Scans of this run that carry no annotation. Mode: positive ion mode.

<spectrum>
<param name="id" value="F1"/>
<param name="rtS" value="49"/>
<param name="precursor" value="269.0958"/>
<masses>221.0906 211.1436 195.1163 195.0780 186.0866 183.1499 182.0655 181.0981 179.1140 179.0804 177.1033 175.1173 175.0855 171.0895 165.0570 164.0940 163.0851 162.0389 161.0692 151.0854 149.0716 147.1130 147.0925 147.0659 141.1019 139.0212 138.0795 137.0560 130.0886 129.1029 122.0719 121.0818 120.0791 110.0700 105.0682 103.0543</masses>
<heights>42 42 33 17 17 25 19 20 19 17 25 22 22 20 23 23 39 22 28 30 39 17 17 19 17 24 21 25 22 18 19 16 100 34 17 26</heights>
</spectrum>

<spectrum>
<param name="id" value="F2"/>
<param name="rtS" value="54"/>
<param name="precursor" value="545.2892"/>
<masses>482.1726 464.2033 410.0412 401.1758 393.0855 355.1750 273.1617 272.1586 257.0473 244.0975 237.1256 231.0983 230.1144 227.1036 226.0808 219.1344 204.1084 203.1033 202.1246 201.1211 197.1114 191.0804 186.0837 185.1621 185.0920 173.1298 173.0878 159.0826 157.0940 147.1146 136.0741 129.1032 128.0698 116.0701 110.0711 97.0331</masses>
<heights>17 17 15 15 15 15 15 23 16 21 22 14 15 15 21 24 21 60 19 65 15 19 16 20 30 100 22 15 18 15 18 22 15 15 29 14</heights>
</spectrum>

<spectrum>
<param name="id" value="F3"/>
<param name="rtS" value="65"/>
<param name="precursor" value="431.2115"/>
<masses>393.1487 370.9853 350.1748 338.1574 334.0905 290.1125 282.1335 255.1356 250.1357 247.1317 245.1448 224.1353 210.0493 209.1003 205.0870 203.0982 201.1255 194.0884 188.0707 187.1064 187.0701 185.0900 181.0680 170.0069 169.0599 166.0900 159.0727 155.0828 150.0908 147.1132 143.1173 141.0658 132.0662 130.0661 130.0475 129.1033</masses>
<heights>16 16 20 17 16 13 20 26 19 15 17 15 18 21 14 18 19 14 36 17 100 15 18 13 25 16 26 19 19 30 25 25 42 21 13 25</heights>
</spectrum>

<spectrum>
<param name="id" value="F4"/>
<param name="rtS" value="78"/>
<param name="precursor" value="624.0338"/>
<masses>622.0292 558.0165 540.0056 477.9888 475.9917</masses>
<heights>100 4 14 5 4</heights>
</spectrum>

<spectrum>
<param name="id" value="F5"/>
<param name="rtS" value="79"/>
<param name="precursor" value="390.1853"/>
<masses>355.1843 337.1685 309.1824 309.1489 307.1653 283.1144 248.1486 245.0901 244.1410 243.1348 242.1097 231.1398 231.0947 230.1394 229.1514 216.1203 213.0844 212.1284 202.0848 197.1284 195.0760 192.0619 170.1151 168.0639 167.0834 163.0295 159.0749 155.0795 150.0927 145.0926 136.0771 132.0996 132.0778 129.1032 129.0677 103.0576</masses>
<heights>28 15 34 17 24 16 19 15 14 20 14 25 24 100 14 28 27 21 18 24 40 16 14 15 15 14 27 16 21 15 17 14 13 19 14 15</heights>
</spectrum>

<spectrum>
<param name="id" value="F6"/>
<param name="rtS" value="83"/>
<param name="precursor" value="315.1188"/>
<masses>265.0809 256.0065 254.1353 239.0981 237.0846 219.1331 219.0717 211.0698 209.0228 207.0708 205.0546 195.0752 193.0956 191.0833 190.9994 189.0667 185.0838 183.0406 181.0607 178.0810 175.0849 173.0723 170.0885 166.0591 165.0664 163.0855 161.0695 155.0696 151.1037 149.0683 147.0523 136.0715 130.0635 112.0875 110.0722 107.0600</masses>
<heights>100 20 17 41 38 18 30 38 21 32 35 21 30 47 21 19 28 22 24 21 33 33 23 21 28 45 55 24 21 21 28 31 21 25 22 18</heights>
</spectrum>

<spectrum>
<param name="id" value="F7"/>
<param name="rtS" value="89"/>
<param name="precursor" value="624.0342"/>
<masses>622.0291 558.0172 540.0055 477.9894</masses>
<heights>100 5 16 5</heights>
</spectrum>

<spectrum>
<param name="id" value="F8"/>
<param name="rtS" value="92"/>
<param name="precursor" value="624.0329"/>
<masses>622.0293 558.0158 540.0039 477.9894</masses>
<heights>100 4 17 6</heights>
</spectrum>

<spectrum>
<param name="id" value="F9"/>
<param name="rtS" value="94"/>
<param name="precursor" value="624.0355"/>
<masses>622.0292 558.0150 540.0051 477.9881</masses>
<heights>100 6 19 6</heights>
</spectrum>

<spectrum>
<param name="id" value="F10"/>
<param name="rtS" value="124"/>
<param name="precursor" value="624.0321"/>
<masses>624.0316 622.0286 558.0142 540.0057 477.9899 475.9935 393.9700</masses>
<heights>4 100 6 14 5 4 5</heights>
</spectrum>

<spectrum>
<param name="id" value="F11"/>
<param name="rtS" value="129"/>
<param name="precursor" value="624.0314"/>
<masses>622.0286 558.0159 540.0054 477.9893</masses>
<heights>100 6 14 6</heights>
</spectrum>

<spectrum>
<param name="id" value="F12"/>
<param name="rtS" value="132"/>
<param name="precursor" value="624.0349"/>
<masses>622.0291 558.0150 540.0054 477.9877</masses>
<heights>100 6 14 5</heights>
</spectrum>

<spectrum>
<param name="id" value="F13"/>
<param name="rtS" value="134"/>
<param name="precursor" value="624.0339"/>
<masses>622.0294 558.0161 540.0047 477.9886</masses>
<heights>100 6 13 4</heights>
</spectrum>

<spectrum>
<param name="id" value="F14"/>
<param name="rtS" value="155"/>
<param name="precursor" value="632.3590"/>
<masses>632.3610 630.2921 615.3516 614.3438 597.3502 596.3434 580.2316 512.3104 481.2699 471.3173 470.3787 470.3070 416.1703 404.2432 385.1576 356.1569 347.1593 346.1898 321.1177 296.6782 284.1221 267.0705 251.1037 239.1473 229.1539 213.0903 207.1103 185.0908 182.0764 172.1104 171.0748 170.1107 169.1347 157.0925 136.0760 129.0676</masses>
<heights>100 15 14 23 18 22 12 28 13 14 14 35 13 17 12 14 15 20 20 13 23 13 12 25 14 18 15 16 15 18 19 13 16 16 19 16</heights>
</spectrum>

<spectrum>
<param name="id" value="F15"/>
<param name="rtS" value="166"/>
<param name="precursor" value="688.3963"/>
<masses>688.3969 686.3593 673.2944 650.3403 644.3535 539.3045 486.2658 449.2003 428.2096 425.2109 359.2369 358.1314 349.1415 330.1401 329.1332 312.1866 299.1723 299.1104 253.1265 243.1327 243.0459 234.1301 231.1136 231.0592 230.1489 217.1140 217.0814 215.1381 203.0992 201.1233 187.1458 187.1027 168.0661 144.0639 140.0766 110.0700</masses>
<heights>100 19 18 17 15 16 22 21 20 17 16 22 16 23 52 19 18 17 15 28 20 19 23 15 15 21 15 26 18 26 44 22 16 17 15 18</heights>
</spectrum>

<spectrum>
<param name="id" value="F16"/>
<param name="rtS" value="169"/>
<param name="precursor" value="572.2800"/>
<masses>572.2813 563.2727 500.7412 371.2127 332.1461 326.1701 287.1513 279.0937 259.1055 256.1237 255.1435 255.1035 242.1225 235.1069 229.1654 227.0992 221.1300 215.1446 201.1232 199.1053 195.1145 181.1014 173.0902 170.0900 164.1044 157.0755 156.0766 145.0606 136.0764 129.1016 129.0639 120.0790 117.0639 111.0704 110.0707 95.0637</masses>
<heights>20 10 9 10 9 17 14 11 9 9 49 10 9 13 10 16 10 18 12 15 9 10 12 9 11 9 100 16 11 22 10 14 25 9 61 9</heights>
</spectrum>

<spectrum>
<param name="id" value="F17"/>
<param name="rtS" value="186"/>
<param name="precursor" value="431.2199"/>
<masses>431.2214 303.0943 286.1393 278.1102 258.1396 252.1319 251.1268 247.0819 244.1658 243.1358 236.1407 228.1328 219.1339 215.1377 207.0658 203.1305 200.1374 194.0885 191.0810 185.0995 183.1105 173.1297 173.0936 171.1198 171.0765 156.0779 155.0818 152.1085 143.1145 141.0680 130.0507 129.1025 123.0439 121.0996 120.0817 110.0723</masses>
<heights>100 20 19 16 17 28 36 16 27 17 16 16 20 32 20 21 22 20 18 24 17 18 18 19 19 18 18 17 19 22 21 46 17 23 35 36</heights>
</spectrum>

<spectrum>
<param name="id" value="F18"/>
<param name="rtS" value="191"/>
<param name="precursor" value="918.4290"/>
<masses>889.4126 888.4146 853.4034 772.2485 738.3431 718.3566 683.8294 683.3369 681.3188 621.2938 585.2668 584.2684 535.2632 527.2396 471.2194 451.2272 415.1972 414.2693 414.1962 396.1818 354.1755 326.1827 317.1419 302.1743 297.1545 283.1402 270.1635 269.1599 268.1261 264.1321 254.1514 251.1004 226.1197 185.0878 155.0778 115.0897</masses>
<heights>8 10 8 7 7 12 9 8 22 35 8 18 9 7 13 18 16 8 100 8 40 7 17 9 18 7 8 17 22 7 8 8 19 8 7 9</heights>
</spectrum>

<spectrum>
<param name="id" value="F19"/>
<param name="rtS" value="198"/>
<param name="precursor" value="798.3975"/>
<masses>798.4025 686.3967 613.2952 612.2917 595.2855 594.2825 501.2632 485.2475 484.2388 483.2466 467.2314 466.2264 384.1993 383.1927 355.1942 343.1987 325.1917 321.1497 317.1725 309.1386 297.1539 286.1879 286.1378 283.1299 270.1072 244.1233 230.1136 224.1029 215.1375 215.1037 200.1455 197.1272 189.0867 187.1054 173.0887 136.0749</masses>
<heights>17 14 13 20 23 47 13 24 100 14 23 75 26 39 43 14 18 13 13 14 19 13 14 14 17 17 27 18 17 13 15 24 15 73 20 21</heights>
</spectrum>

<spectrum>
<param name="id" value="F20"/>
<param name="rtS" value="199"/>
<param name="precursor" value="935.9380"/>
<masses>863.9061 863.4056 862.9100 777.3389 719.3351 573.2324 561.2615 474.2329 457.2257 456.2244 446.2675 430.2135 375.1680 357.1605 348.2049 347.2017 289.1517 288.1512 270.1422 260.1386 246.1556 244.1322 243.1319 205.0883 204.0861 188.1090 187.1063 186.0741 175.1197 170.0576 168.0644 160.0941 159.1117 159.0910 129.0645 126.0546</masses>
<heights>16 17 31 14 9 10 12 11 9 31 12 10 9 10 9 60 9 62 14 30 25 9 8 15 100 9 38 14 26 10 21 9 33 61 14 44</heights>
</spectrum>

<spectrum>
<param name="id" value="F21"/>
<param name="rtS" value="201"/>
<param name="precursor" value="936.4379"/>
<masses>863.9111 863.4161 770.3333 769.8520 763.3901 761.3560 719.8438 719.3337 690.3084 672.2921 561.2581 543.2675 458.2323 456.2203 446.2708 362.1766 361.1745 347.2037 289.1391 288.1469 261.1405 260.1387 246.1580 205.0913 204.0853 187.1075 187.0859 175.1182 168.0625 160.0953 159.1120 159.0911 144.0680 138.0547 130.0663 126.0535</masses>
<heights>40 49 20 22 20 21 21 20 25 22 26 29 21 29 21 23 20 100 29 76 22 90 38 23 92 80 25 63 20 34 77 93 22 33 44 67</heights>
</spectrum>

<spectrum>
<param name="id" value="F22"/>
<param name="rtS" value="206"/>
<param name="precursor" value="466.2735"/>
<masses>435.1805 261.1216 256.1306 249.1196 234.1463 231.1115 221.1274 219.1311 217.0972 215.1385 207.1139 201.1213 197.1329 195.0737 193.0990 193.0513 188.1464 187.1427 183.1489 181.0959 176.1071 175.0853 171.1109 170.0612 159.1107 159.0902 155.0803 149.0705 147.1120 141.0640 136.0734 130.0853 129.1020 121.0835 120.0817 110.0712</masses>
<heights>18 18 18 31 22 26 49 30 20 22 20 22 23 28 20 19 17 71 22 21 23 19 17 18 17 21 26 18 26 23 38 39 34 17 100 37</heights>
</spectrum>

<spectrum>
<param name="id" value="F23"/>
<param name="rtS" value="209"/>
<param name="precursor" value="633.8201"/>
<masses>468.2569 383.1651 371.1916 365.1552 355.1729 312.1308 301.1589 300.1554 288.1560 280.1650 274.0966 272.1620 197.0996 188.1095 188.0711 187.1071 187.0708 185.1264 183.1496 159.0760 157.1331 141.0628 110.0713</masses>
<heights>7 9 6 4 8 11 5 17 4 5 5 5 5 10 4 100 20 5 9 18 6 5 20</heights>
</spectrum>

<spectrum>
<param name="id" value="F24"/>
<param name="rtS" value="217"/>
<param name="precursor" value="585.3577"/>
<masses>585.3585 457.2350 393.2439 361.2385 326.1685 286.1755 272.1555 260.1952 258.1047 229.1536 229.1206 227.0993 217.1337 216.1388 215.1371 213.1199 201.1224 197.1266 187.1057 186.1227 186.0919 171.1132 169.0966 166.0834 159.1101 159.0887 156.0752 147.1125 143.1187 136.0755 130.0862 129.1017 129.0676 126.0537 120.0824 102.0541</masses>
<heights>100 27 15 17 23 39 16 17 28 20 22 37 16 19 53 16 16 17 25 17 15 15 19 15 19 25 19 32 15 21 25 25 27 27 22 24</heights>
</spectrum>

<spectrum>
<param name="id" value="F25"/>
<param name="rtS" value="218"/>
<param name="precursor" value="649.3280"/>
<masses>649.3281 633.3126 547.3079 515.2151 472.2563 430.2082 410.2023 394.1711 382.2056 373.1837 370.2085 353.1872 328.1594 325.1840 319.1398 311.1350 281.1280 280.1300 274.1209 272.1694 271.1373 258.1061 256.1641 254.1118 229.1129 226.1199 214.1161 187.1069 186.1219 177.1030 172.0720 157.0960 144.0784 129.1013 121.0858 120.0802</masses>
<heights>58 28 22 23 27 26 42 22 26 28 48 24 53 21 73 21 23 22 35 30 50 22 49 26 23 26 42 23 38 25 33 44 25 38 29 100</heights>
</spectrum>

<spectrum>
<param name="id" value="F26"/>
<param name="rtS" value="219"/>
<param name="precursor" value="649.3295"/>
<masses>649.3292 557.2691 529.2807 475.2183 377.1982 376.1606 373.1822 370.2071 353.1771 339.1793 328.1635 326.1873 319.1372 310.1118 302.1068 271.1363 256.1633 229.1565 226.1195 223.1065 217.1174 215.1395 201.1251 187.1077 185.0935 177.1009 172.0722 171.0776 171.0594 159.0738 157.0957 136.0748 130.0865 127.0516 121.0836 120.0794</masses>
<heights>100 30 62 34 33 43 50 37 36 29 42 40 30 32 39 53 29 56 45 52 30 39 39 29 34 29 56 28 32 32 66 66 40 28 34 77</heights>
</spectrum>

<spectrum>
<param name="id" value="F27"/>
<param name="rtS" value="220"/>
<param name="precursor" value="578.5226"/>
<masses>527.2494 516.2217 428.1772 365.2338 326.1298 325.1502 314.0984 301.1285 298.1376 273.1338 243.1387 216.0951 215.1412 215.0999 209.1376 202.1219 201.1235 200.1380 187.1078 185.0909 181.0615 174.1278 173.1271 171.0606 167.0850 166.0854 159.1131 159.0887 157.0977 156.0763 155.0816 136.0740 129.1013 126.0370 116.0700 110.0697</masses>
<heights>16 23 24 17 17 18 26 21 31 28 17 29 24 21 16 20 17 21 59 19 28 21 100 16 16 21 75 27 20 17 23 79 22 28 82 32</heights>
</spectrum>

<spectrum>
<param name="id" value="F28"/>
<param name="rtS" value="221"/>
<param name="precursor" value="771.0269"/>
<masses>771.0330 555.2640 526.2709 510.2110 428.1758 411.1517 343.1608 331.1253 326.1650 317.1301 316.1458 313.1482 301.1302 299.1406 298.1357 251.0511 244.0909 240.0955 237.0810 229.1544 217.0891 216.0979 215.1022 201.1219 187.1068 185.0909 174.0925 173.1286 171.0557 167.0851 159.1130 157.0947 136.0776 116.0696 115.0876 110.0730</masses>
<heights>18 20 15 15 49 26 19 22 18 18 25 18 17 20 34 18 16 23 16 15 16 26 22 37 53 27 17 22 31 20 100 20 16 41 16 17</heights>
</spectrum>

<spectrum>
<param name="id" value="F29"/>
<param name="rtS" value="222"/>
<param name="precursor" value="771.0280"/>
<masses>771.0278 726.3246 718.2542 670.2851 666.3087 643.1070 565.2788 561.2328 541.2869 428.1774 413.2113 365.2400 343.1967 343.1609 341.1753 316.1932 316.1492 313.0688 298.1373 286.1281 279.1263 244.0927 216.0979 215.1031 201.1271 187.1074 183.1203 173.1286 169.1331 159.1136 155.0808 147.0753 142.0811 136.0732 129.1000 110.0720</masses>
<heights>19 22 19 18 18 19 18 24 26 32 18 19 20 21 18 19 22 20 29 20 18 23 44 29 25 92 18 38 25 100 22 18 28 24 21 20</heights>
</spectrum>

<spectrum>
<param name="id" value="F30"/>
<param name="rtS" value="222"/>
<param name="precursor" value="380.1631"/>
<masses>324.0997 306.0880 205.0540 204.0510 203.0636 187.1444 178.0500 177.0473 170.0835 150.0356</masses>
<heights>8 7 4 10 100 10 4 45 28 10</heights>
</spectrum>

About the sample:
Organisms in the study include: Homo sapiens, Rattus norvegicus
Instrument: maXis
Preparation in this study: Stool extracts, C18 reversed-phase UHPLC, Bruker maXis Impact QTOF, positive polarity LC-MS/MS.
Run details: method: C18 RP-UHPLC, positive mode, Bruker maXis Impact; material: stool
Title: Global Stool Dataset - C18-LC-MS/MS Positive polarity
